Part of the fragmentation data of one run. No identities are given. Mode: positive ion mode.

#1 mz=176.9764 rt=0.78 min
146.9640   999 / 158.9585   919 / 128.9502   817 / 116.9844   526 / 129.9542   429 / 94.9789   398 / 153.9606   393 / 160.0450   358 / 116.9241   177 / 106.9860   168 / 130.0668   62

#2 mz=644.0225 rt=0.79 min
434.0471   999 / 264.0763   943 / 551.9811   943 / 622.8194   864 / 324.9583   853 / 268.9608   831 / 378.0863   831 / 499.0641   662 / 483.8549   640 / 388.9320   595 / 418.0215   584 / 506.9892   584 / 463.0605   561 / 461.1006   550 / 558.6639   527 / 210.0517   427 / 475.9018   370 / 416.0148   337

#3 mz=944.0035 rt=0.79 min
810.7578   999 / 327.0961   762 / 727.9138   721 / 934.0422   711 / 264.0801   638 / 543.1303   546 / 848.9244   546 / 686.9070   535 / 649.9414   474 / 536.9518   443 / 553.8381   443 / 409.9924   432 / 929.6982   402 / 907.9156   237 / 608.9333   196 / 822.1417   185

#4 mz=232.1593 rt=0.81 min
232.1564   999 / 173.0870   113 / 102.0580   65 / 142.0876   61 / 115.9642   54 / 171.0282   53 / 186.1065   51 / 86.0904   46 / 132.1015   44 / 176.9027   43 / 130.0848   38 / 168.0962   38

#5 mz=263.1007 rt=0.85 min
222.0728   999 / 184.1259   914 / 122.0716   728 / 120.0631   666 / 233.0878   666 / 261.1447   604 / 221.9813   573 / 232.0849   558 / 217.0633   550 / 164.9181   511 / 187.0919   511 / 144.0421   387 / 231.0626   349 / 199.0963   255

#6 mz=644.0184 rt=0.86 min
503.8924   999 / 231.0683   706 / 571.7058   651 / 523.8104   642 / 547.0040   614 / 299.0092   587 / 607.2155   532 / 249.0116   504 / 546.0665   440 / 625.8149   321 / 364.8904   238

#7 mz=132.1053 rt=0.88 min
132.1015   999 / 86.0972   512 / 109.0361   133 / 103.0571   74

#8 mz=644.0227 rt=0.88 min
644.0146   999 / 522.1512   125 / 243.0427   101 / 471.1228   81 / 617.9243   68 / 389.9032   67 / 425.8206   65 / 354.9472   62 / 469.1189   62 / 362.9707   61 / 525.1282   60 / 283.3026   46 / 440.0842   46 / 316.9855   29

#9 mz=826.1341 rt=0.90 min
622.0282   999 / 205.0983   178 / 188.0727   167 / 623.0300   157 / 540.0012   58 / 227.0801   54

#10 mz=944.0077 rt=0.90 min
829.0755   999 / 191.0372   854 / 203.0568   826 / 227.0811   781 / 690.1876   690 / 611.0842   618 / 623.0307   608 / 205.0985   563 / 766.9256   527 / 395.0505   518 / 906.2043   509 / 415.9994   481 / 416.0644   472 / 788.8583   436 / 454.0354   418 / 243.0529   409 / 390.0125   409 / 713.0086   409 / 469.1272   391 / 701.1790   391 / 897.1864   363 / 686.9767   327 / 505.8306   282 / 819.9145   218 / 815.0887   209 / 836.2274   163 / 815.0474   136

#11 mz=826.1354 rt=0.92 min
622.0307   999 / 205.0988   140 / 623.0274   137 / 188.0731   134 / 540.0129   47

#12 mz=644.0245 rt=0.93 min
446.8077   999 / 553.1717   960 / 578.0555   947 / 320.8406   828 / 394.9174   828 / 473.9690   763 / 243.0365   710 / 598.7607   697 / 281.0608   473 / 430.1009   447 / 463.0643   434 / 175.0358   368 / 325.2408   342

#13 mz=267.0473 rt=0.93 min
244.0262   999 / 129.9984   465 / 131.9726   450 / 140.0036   370 / 144.0472   362 / 182.0317   279 / 97.9676   270 / 129.9574   267 / 111.9864   258 / 163.0027   258 / 171.9768   258 / 242.9185   252 / 112.9745   243 / 148.9816   243 / 172.0120   237 / 122.0778   228 / 140.9960   213 / 173.0915   210 / 200.0322   208 / 130.9946   202 / 251.1662   199 / 244.0869   190 / 90.9489   187 / 114.9677   178 / 159.0050   175 / 226.0203   175 / 211.0453   151 / 207.1000   145 / 192.0009   113 / 154.9884   98 / 141.1286   89 / 223.0457   80 / 85.1037   53

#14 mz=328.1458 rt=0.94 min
166.0862   999 / 328.1432   661 / 162.0924   473 / 120.0820   462 / 310.1279   353 / 167.0901   252 / 175.0306   245 / 208.1000   245 / 291.1571   216 / 244.1092   197 / 226.0843   151 / 292.1194   142 / 134.0955   139 / 131.0506   137 / 144.0786   126 / 130.9971   122 / 174.0026   122 / 264.1345   122 / 123.0379   118 / 203.0538   114 / 269.0477   107 / 264.1128   106 / 309.2842   98 / 293.1141   96 / 285.9994   87 / 283.9924   85 / 180.0983   84 / 176.0697   82 / 272.9631   71

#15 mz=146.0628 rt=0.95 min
146.0592   999 / 130.0500   132 / 128.9484   127 / 118.0608   120 / 97.0283   93

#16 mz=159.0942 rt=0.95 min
159.0927   999 / 130.0506   166 / 132.0839   104

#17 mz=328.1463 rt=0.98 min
166.0892   999 / 208.1015   838 / 310.1390   510 / 162.0917   447 / 292.1174   412 / 175.0312   379 / 120.0771   349 / 145.0541   340 / 193.0397   250 / 202.9183   248 / 165.8205   230 / 163.0544   221 / 264.1256   218 / 212.0118   206 / 322.1127   203 / 228.0917   194 / 232.0938   191 / 306.0020   182 / 312.1405   182 / 183.1057   173 / 161.0676   170 / 206.9549   149 / 262.9692   140 / 208.0441   104 / 265.1314   98 / 206.0864   89 / 127.0400   84 / 274.1510   57

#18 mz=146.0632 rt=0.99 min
128.9578   999 / 138.0429   362 / 111.0775   303 / 118.0704   247

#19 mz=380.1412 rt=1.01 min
263.1455   999 / 176.0955   948 / 343.1334   410 / 230.0495   381 / 98.0595   320 / 158.0836   297 / 357.0871   281 / 132.0133   278 / 359.1243   248 / 202.0521   221 / 344.1430   187 / 339.7986   181 / 274.1295   160 / 144.0482   148 / 364.7900   142 / 205.0871   134 / 204.1037   129 / 249.0652   124 / 256.1223   119 / 84.0847   115 / 146.0618   115 / 246.1295   113 / 97.0324   112 / 291.1343   109 / 110.0622   103 / 168.0805   101 / 321.1414   100 / 365.8113   95 / 374.4544   95 / 240.1232   94 / 355.0435   94 / 120.0066   92 / 246.1093   88 / 343.1786   88 / 191.0577   87 / 373.1747   87

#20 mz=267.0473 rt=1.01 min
244.0286   999 / 140.9988   390 / 174.9945   252 / 113.9669   240 / 144.9576   227 / 223.0506   207 / 168.0078   202 / 100.0491   200 / 112.9564   192 / 149.0778   182 / 111.9883   180 / 146.0594   180 / 226.0127   175 / 233.1585   167 / 109.0639   165 / 131.9738   140 / 186.9728   140 / 122.0716   132 / 209.1137   120 / 189.9883   100 / 247.0184   40

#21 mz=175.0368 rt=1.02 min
175.0334   999 / 130.0976   123

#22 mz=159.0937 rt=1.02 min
159.0923   999 / 132.0798   360 / 97.9716   269 / 133.0818   215 / 114.0409   152 / 113.0605   143 / 128.9531   132 / 141.9505   128 / 135.9784   91

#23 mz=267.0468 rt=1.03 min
244.0255   999 / 113.9625   301 / 131.9748   204 / 142.9733   178 / 141.0040   172 / 159.0138   156 / 163.0154   156 / 176.0075   108 / 130.9763   101 / 123.9849   100 / 114.9709   95 / 148.9845   92 / 185.9916   92 / 245.0290   92 / 246.0340   88 / 88.9686   87 / 246.0677   80 / 152.0582   78 / 102.9529   64 / 261.0398   49 / 159.0808   45

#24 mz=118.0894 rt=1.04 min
118.0847   999 / 117.0552   159 / 118.1272   62

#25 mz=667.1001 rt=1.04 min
622.0242   999 / 558.0093   134 / 540.0036   115 / 243.0490   94 / 575.7554   87 / 623.0376   85 / 329.9759   74 / 205.0925   73 / 365.0484   73 / 483.5587   70 / 368.7952   67 / 376.6860   63 / 311.9490   61 / 306.9796   60 / 351.9430   57 / 518.1425   56 / 362.9457   52 / 423.1763   52 / 623.1287   51 / 288.9259   50 / 503.0825   48 / 176.0895   47 / 581.9263   46 / 626.8735   45 / 621.4198   43 / 489.9701   41

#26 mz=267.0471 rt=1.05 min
244.0247   999 / 113.9605   290 / 122.0721   213 / 251.0742   184 / 174.9689   180 / 117.0939   168 / 88.9349   164 / 98.9699   155 / 153.9987   155 / 226.0227   153 / 131.9753   148 / 132.1228   145 / 262.0332   132 / 134.9712   130 / 207.1353   130 / 140.9635   122 / 139.9849   121 / 107.9533   118 / 117.9476   116 / 264.1561   116 / 140.0042   111 / 265.2158   108 / 141.0029   106 / 182.0231   102 / 111.1167   93 / 111.9738   89 / 159.0080   82 / 244.2338   82 / 172.0135   81 / 245.7709   45 / 243.1214   40

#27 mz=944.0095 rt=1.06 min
658.7399   999 / 901.8978   988 / 169.0597   909 / 508.9718   898 / 835.7133   887 / 670.1642   831 / 355.9729   797 / 778.4828   786 / 430.9805   752 / 730.0660   708 / 864.0790   696 / 227.0846   651 / 694.0866   629 / 216.0963   618 / 848.5869   618 / 487.9412   572 / 398.9694   561 / 680.0999   550 / 456.9913   528 / 642.0854   528 / 793.0729   494 / 603.1880   483 / 431.1691   471 / 536.0481   449 / 781.1125   427 / 574.8793   382 / 770.1009   382 / 812.9626   225 / 910.5739   202

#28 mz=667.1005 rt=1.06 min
622.0260   999 / 623.0346   269 / 455.9890   174 / 558.0198   153 / 538.1293   98 / 366.0594   94 / 130.0703   93 / 589.6504   84 / 540.0048   81 / 287.9539   79 / 466.0127   75 / 229.9309   74 / 227.0766   73 / 463.1026   73 / 207.9787   72 / 422.0057   70 / 321.9294   68 / 479.0101   68 / 623.9272   67 / 541.0129   66 / 629.0252   63 / 311.9462   62 / 464.0929   57 / 247.9291   55 / 538.9354   50 / 621.9185   45

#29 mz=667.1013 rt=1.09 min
622.0242   999 / 623.0296   281 / 464.1101   125 / 445.0954   110 / 292.9332   87 / 477.9952   85 / 554.0972   81 / 332.0327   75 / 164.0369   74 / 311.9440   73 / 186.9680   68 / 269.9269   67 / 440.2701   66 / 195.1116   65 / 276.1094   65 / 329.9527   63 / 476.0052   63 / 623.1193   61 / 411.0555   58 / 317.0822   57 / 267.9377   55 / 626.3818   55 / 463.1161   51 / 482.9492   49 / 413.9804   48 / 457.9830   48 / 458.9672   47 / 292.9765   46 / 540.0072   45 / 289.9881   44 / 542.0054   44 / 624.0327   44

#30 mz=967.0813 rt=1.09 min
922.0058   999 / 923.0120   280 / 677.9670   159 / 678.0055   132 / 808.0103   111 / 763.0018   106 / 896.0717   95 / 754.0112   91 / 600.2999   89 / 425.8278   86 / 341.9441   85 / 561.0795   85 / 615.8251   82 / 921.9028   80 / 693.0628   78 / 220.1088   76 / 658.9556   68 / 871.8895   68 / 565.9733   64 / 703.2137   64 / 487.0976   63 / 735.8209   63 / 729.9046   60 / 924.0275   57 / 321.9230   55 / 666.1904   52 / 895.0131   52 / 751.9947   50 / 925.8148   48 / 765.0977   46 / 451.1748   43 / 706.0451   42 / 920.8146   42 / 504.9213   40

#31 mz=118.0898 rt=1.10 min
118.0871   999 / 99.9540   242 / 102.0594   234 / 83.0149   201

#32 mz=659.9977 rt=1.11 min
249.0669   999 / 205.1034   348 / 227.0808   223 / 627.0039   196 / 521.9203   190 / 453.1685   170 / 281.9898   149 / 577.7576   140 / 431.1638   131 / 589.9517   113 / 345.0430   110 / 597.9319   95 / 206.8879   51

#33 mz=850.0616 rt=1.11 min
808.0007   999 / 850.0735   702 / 188.0757   389 / 227.0752   381 / 808.9934   350 / 633.5582   308 / 769.1935   226 / 456.0016   221 / 486.9362   210 / 675.9903   210 / 848.0430   210 / 205.0989   195 / 644.0144   192 / 357.9510   189 / 543.9631   189 / 254.9674   184 / 410.1812   181 / 247.9398   176 / 484.0972   176 / 598.2096   171 / 545.2057   166 / 339.0496   160 / 610.1644   160 / 682.0789   155 / 359.8759   147 / 411.8421   147 / 697.5457   147 / 512.3417   145 / 671.1202   145 / 375.9977   137 / 629.1884   129 / 644.7758   129 / 299.9146   126 / 722.1747   118 / 134.0594   116 / 257.9565   116

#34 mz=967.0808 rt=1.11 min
922.0096   999 / 923.0079   265 / 790.0323   142 / 227.0772   119 / 387.8925   101 / 368.9791   95 / 205.0983   94 / 545.9659   89 / 146.0608   87 / 463.1298   85 / 545.0335   79 / 356.9989   72 / 188.0677   71 / 559.3350   64 / 367.0961   63 / 490.9489   63 / 652.9196   61 / 319.9439   60 / 622.0507   55 / 446.0842   51 / 624.1922   51 / 717.0349   50 / 543.9492   49 / 555.0734   49 / 243.0355   47 / 689.1873   47

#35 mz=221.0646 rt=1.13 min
186.0915   999 / 108.0755   742 / 159.0760   610 / 185.0784   543 / 109.0296   536 / 101.0596   485 / 204.0349   485

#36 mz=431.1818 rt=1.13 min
227.0797   999 / 188.0720   373 / 126.9892   132 / 302.0812   130 / 205.0906   110 / 317.0980   108 / 244.0322   102 / 210.0589   97 / 228.0896   86 / 336.1051   81 / 278.9668   68

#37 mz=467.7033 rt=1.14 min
458.6895   999 / 459.1920   819 / 263.1438   324 / 176.0921   319 / 160.0406   272 / 379.1658   260 / 459.6816   220 / 449.6951   194 / 460.1738   194 / 379.6767   167 / 438.2038   145 / 458.0117   140 / 158.0789   134 / 396.1856   129 / 186.0896   124 / 264.1485   119 / 320.1188   119 / 203.1155   113 / 242.0963   113 / 261.1529   94 / 286.1159   84 / 375.0567   80 / 229.0909   78 / 251.9690   78 / 373.0494   77 / 459.4590   73 / 246.1144   71 / 372.1448   71 / 459.7781   68

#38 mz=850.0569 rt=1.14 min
807.9952   999 / 227.0762   302 / 850.0554   205 / 644.0109   172 / 205.0877   165 / 808.9881   152 / 342.9207   150 / 808.0932   140 / 807.9095   137 / 443.9886   135 / 169.9920   129 / 449.9149   129 / 475.2638   117 / 656.9702   116 / 663.2064   116 / 648.9287   112 / 540.0052   109 / 675.9345   109 / 660.2244   107 / 771.9653   106 / 249.0518   104 / 563.9404   102 / 235.9757   97 / 336.9726   91 / 410.1896   89 / 563.9692   89 / 583.9745   89 / 225.9489   87 / 494.9671   87 / 543.9857   87 / 661.9849   87 / 454.7713   83 / 562.9835   83 / 431.1729   81 / 810.0140   79 / 452.9496   71

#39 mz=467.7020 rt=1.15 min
458.6842   999 / 263.1425   489 / 459.2019   404 / 176.1003   249 / 438.2041   236 / 221.1220   205 / 379.1725   171 / 262.1463   155 / 228.1085   141 / 150.0487   136 / 309.0013   132 / 270.0553   120 / 415.1620   120 / 177.0896   117 / 303.1307   117 / 171.0580   104 / 320.1346   101 / 460.2034   98 / 194.9526   88 / 338.1545   85 / 460.1718   83 / 407.2118   79 / 246.1222   76 / 444.2793   69 / 261.1163   67 / 429.1623   64 / 458.8699   63 / 348.1384   59 / 396.1919   56 / 408.1754   56 / 421.1832   56 / 456.4817   54

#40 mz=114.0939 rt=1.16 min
114.0915   999 / 114.0619   143

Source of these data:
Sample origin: Homo sapiens
Acquired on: maXis
Preparation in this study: Extraction followed a lab SOP for saliva extraction; LC-MS/MS on a maXis instrument.
Study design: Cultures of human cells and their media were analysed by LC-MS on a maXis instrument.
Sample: material: cell culture; method: maXis
Study: Human cell cultures
Keywords: cell cultures, media
MassIVE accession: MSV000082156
